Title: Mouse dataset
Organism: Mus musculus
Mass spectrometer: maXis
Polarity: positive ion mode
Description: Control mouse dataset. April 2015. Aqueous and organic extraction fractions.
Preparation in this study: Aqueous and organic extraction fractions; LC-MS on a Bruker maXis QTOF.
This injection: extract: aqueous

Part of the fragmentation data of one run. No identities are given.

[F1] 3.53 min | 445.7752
|MZ|RA|
|---|---|
|110.071|554|
|115.084|576|
|119.047|373|
|120.080|999|
|129.102|679|
|136.075|613|
|143.118|642|
|156.114|402|
|159.090|629|
|175.119|698|
|201.125|392|
|219.145|352|
|229.154|410|
|237.131|517|
|244.125|413|
|285.072|405|
|298.138|597|
|337.148|408|

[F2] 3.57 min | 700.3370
|MZ|RA|
|---|---|
|129.103|78|
|155.083|99|
|159.113|546|
|160.119|88|
|175.119|164|
|187.108|450|
|227.102|106|
|229.120|96|
|245.076|136|
|342.178|129|
|344.148|118|
|359.203|999|
|360.204|123|
|428.714|180|
|431.178|259|
|433.178|84|
|516.270|82|
|630.325|105|

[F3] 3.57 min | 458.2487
|MZ|RA|
|---|---|
|110.072|697|
|120.079|635|
|129.101|999|
|136.075|462|
|175.118|954|
|183.150|611|
|185.103|890|
|195.112|462|
|198.125|458|
|201.121|445|
|217.083|948|
|217.133|750|
|226.116|705|
|237.134|865|
|254.162|756|
|255.143|678|
|272.171|437|
|365.192|550|

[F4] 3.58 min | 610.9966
|MZ|RA|
|---|---|
|102.056|389|
|120.081|787|
|129.102|819|
|136.074|444|
|153.099|381|
|171.078|392|
|175.119|596|
|187.142|594|
|197.130|438|
|201.119|389|
|216.103|474|
|217.080|651|
|217.130|378|
|226.082|427|
|226.119|482|
|483.220|406|
|572.656|479|
|610.995|999|

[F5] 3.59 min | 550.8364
|MZ|RA|
|---|---|
|120.079|202|
|129.102|999|
|130.086|389|
|147.113|544|
|173.092|248|
|185.092|232|
|185.127|494|
|185.164|208|
|201.087|445|
|205.095|230|
|240.135|195|
|246.185|226|
|286.178|385|
|314.170|378|
|357.217|220|
|358.212|193|
|542.324|409|
|550.839|445|

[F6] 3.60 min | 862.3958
|MZ|RA|
|---|---|
|187.107|911|
|189.072|235|
|274.104|378|
|290.117|319|
|300.192|395|
|387.196|239|
|469.208|222|
|487.214|381|
|545.201|564|
|563.209|493|
|575.248|241|
|600.297|386|
|648.291|265|
|658.288|743|
|676.297|999|
|677.299|500|
|678.314|260|
|862.397|831|

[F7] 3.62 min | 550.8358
|MZ|RA|
|---|---|
|110.073|334|
|120.078|387|
|129.102|999|
|130.084|275|
|136.076|361|
|147.113|479|
|185.127|348|
|199.108|278|
|199.179|530|
|201.088|260|
|212.106|250|
|213.091|293|
|222.127|252|
|258.154|252|
|286.169|259|
|314.174|529|
|542.327|298|
|550.830|387|

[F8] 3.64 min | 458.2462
|MZ|RA|
|---|---|
|110.070|704|
|116.071|407|
|120.081|783|
|129.101|999|
|136.076|562|
|147.111|532|
|158.091|397|
|175.122|692|
|181.057|423|
|183.111|618|
|183.148|495|
|197.163|372|
|201.123|423|
|209.091|360|
|215.139|362|
|217.079|379|
|237.133|462|
|240.127|370|

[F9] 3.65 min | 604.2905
|MZ|RA|
|---|---|
|110.073|326|
|116.072|216|
|120.079|302|
|129.103|418|
|136.076|209|
|143.120|226|
|147.111|240|
|157.134|679|
|185.127|999|
|185.164|439|
|187.143|627|
|215.138|275|
|244.165|198|
|267.107|184|
|284.195|265|
|301.188|258|
|438.183|188|
|582.259|200|

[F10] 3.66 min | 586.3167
|MZ|RA|
|---|---|
|120.079|377|
|129.103|773|
|136.075|806|
|155.087|346|
|173.129|352|
|187.105|373|
|197.127|400|
|201.120|836|
|209.100|304|
|212.102|331|
|215.137|999|
|226.119|314|
|231.094|371|
|242.179|335|
|244.126|285|
|378.222|354|
|385.218|295|
|586.311|341|

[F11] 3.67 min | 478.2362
|MZ|RA|
|---|---|
|102.057|166|
|110.071|259|
|120.080|280|
|129.102|999|
|147.111|143|
|167.082|150|
|169.131|150|
|185.091|170|
|209.091|154|
|213.085|323|
|215.137|289|
|216.137|151|
|226.117|439|
|227.064|145|
|234.144|251|
|240.134|277|
|244.128|223|
|362.240|162|

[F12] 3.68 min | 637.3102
|MZ|RA|
|---|---|
|120.081|203|
|129.102|999|
|147.115|253|
|199.108|135|
|204.135|209|
|213.086|394|
|213.162|112|
|226.118|358|
|227.109|112|
|231.098|178|
|234.142|136|
|240.136|234|
|243.134|121|
|244.130|283|
|344.124|173|
|362.242|157|
|624.330|165|
|625.323|131|
